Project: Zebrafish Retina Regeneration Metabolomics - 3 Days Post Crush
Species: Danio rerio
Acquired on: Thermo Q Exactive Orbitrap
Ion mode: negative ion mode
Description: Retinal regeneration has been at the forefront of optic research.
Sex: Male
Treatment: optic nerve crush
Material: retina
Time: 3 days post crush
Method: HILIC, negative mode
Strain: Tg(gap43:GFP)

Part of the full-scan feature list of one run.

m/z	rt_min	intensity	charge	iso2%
259.865	2.51	2.1e5	-	-
184.934	2.51	1.7e5	-	-
112.003	2.51	1.5e5	-	-
155.865	2.51	9.9e4	-	-
132.056	2.51	9.8e4	-	-
199.851	2.51	9.8e4	-	-
220.048	2.51	9.4e4	-	-
108.995	2.51	9.4e4	-	-
172.142	2.51	8.7e4	-	-
150.067	2.51	7.0e4	-	-
298.858	2.52	2.0e5	-	-
125.035	2.52	1.5e5	-	-
243.064	2.52	7.8e4	-	-
140.009	2.52	6.7e4	-	-
143.991	2.54	1.1e5	-	-
238.913	2.54	9.4e4	-	-
156.001	2.56	3.4e5	-	-
267.109	2.56	1.7e5	-	-
165.837	2.56	1.1e5	-	-
340.868	2.56	1.0e5	-	-
338.762	2.56	8.6e4	-	-
340.797	2.56	8.3e4	-	-
150.041	2.56	6.9e4	-	-
158.061	2.58	2.6e5	-	-
139.944	2.58	1.8e5	-	-
257.847	2.58	1.4e5	-	-
269.071	2.58	8.5e4	-	-
172.939	2.58	7.7e4	-	-
161.913	2.59	7.9e5	-	-
99.005	2.59	1.7e5	-	-
172.007	2.59	7.8e4	-	-
337.124	2.59	7.4e4	-	-
223.020	2.59	6.8e4	-	-
417.323	2.61	6.3e5	1	-
135.075	2.61	6.2e5	-	-
232.940	2.61	5.4e5	-	-
160.935	2.61	4.6e5	-	-
249.075	2.61	4.3e5	1	-
214.859	2.61	2.6e5	-	-
219.037	2.61	2.5e5	-	-
156.998	2.61	2.3e5	-	-
116.941	2.61	7.9e4	-	-
172.097	2.61	7.0e4	-	-
97.040	2.63	3.8e5	-	-
158.942	2.63	2.9e5	-	-
285.889	2.63	2.5e5	1	-
159.066	2.63	2.5e5	-	-
121.040	2.63	2.0e5	-	-
218.852	2.63	1.6e5	-	-
200.859	2.63	1.6e5	-	-
316.780	2.63	1.6e5	1	-
156.004	2.63	1.5e5	-	-
389.292	2.63	1.2e5	-	-
153.868	2.63	1.1e5	-	-
144.959	2.63	1.1e5	-	-
162.913	2.63	1.0e5	-	-
294.832	2.63	9.0e4	-	-
211.929	2.63	7.5e4	-	-
217.854	2.65	5.6e5	-	-
132.899	2.65	2.4e5	-	-
103.003	2.65	1.8e5	-	-
180.033	2.65	1.4e5	-	-
164.057	2.65	1.3e5	-	-
161.943	2.65	6.8e4	-	-
165.078	2.66	2.4e5	-	-
117.932	2.66	1.2e5	-	-
136.862	2.66	7.2e4	-	-
120.056	2.66	6.9e4	-	-
174.887	2.68	6.9e5	-	-
116.972	2.68	4.2e5	-	-
178.844	2.70	4.0e5	-	-
176.884	2.70	2.4e5	-	-
136.990	2.70	2.3e5	-	-
159.066	2.70	1.6e5	-	-
142.020	2.71	2.6e5	-	-
127.000	2.71	1.6e5	-	-
265.076	2.71	1.1e5	-	-
370.101	2.71	9.7e4	-	-
175.887	2.71	9.3e4	-	-
190.051	2.71	6.6e4	-	-
150.889	2.73	2.7e5	-	-
175.124	2.73	2.6e5	-	-
175.934	2.73	1.4e5	-	-
326.100	2.73	1.1e5	-	-
154.098	2.73	9.2e4	-	-
305.061	2.73	7.7e4	-	-
199.097	2.73	6.5e4	-	-
107.024	2.75	2.5e5	-	-
156.990	2.75	2.4e5	-	-
346.016	2.75	2.3e5	-	-
118.969	2.75	1.6e5	-	-
117.931	2.75	1.2e5	-	-
138.030	2.75	8.3e4	-	-
152.886	2.75	8.0e4	-	-
465.941	2.75	7.4e4	-	-
408.115	2.75	7.0e4	-	-
364.067	2.75	7.0e4	-	-
303.064	2.77	2.2e5	-	-
356.122	2.77	1.2e5	-	-
326.103	2.77	1.2e5	-	-
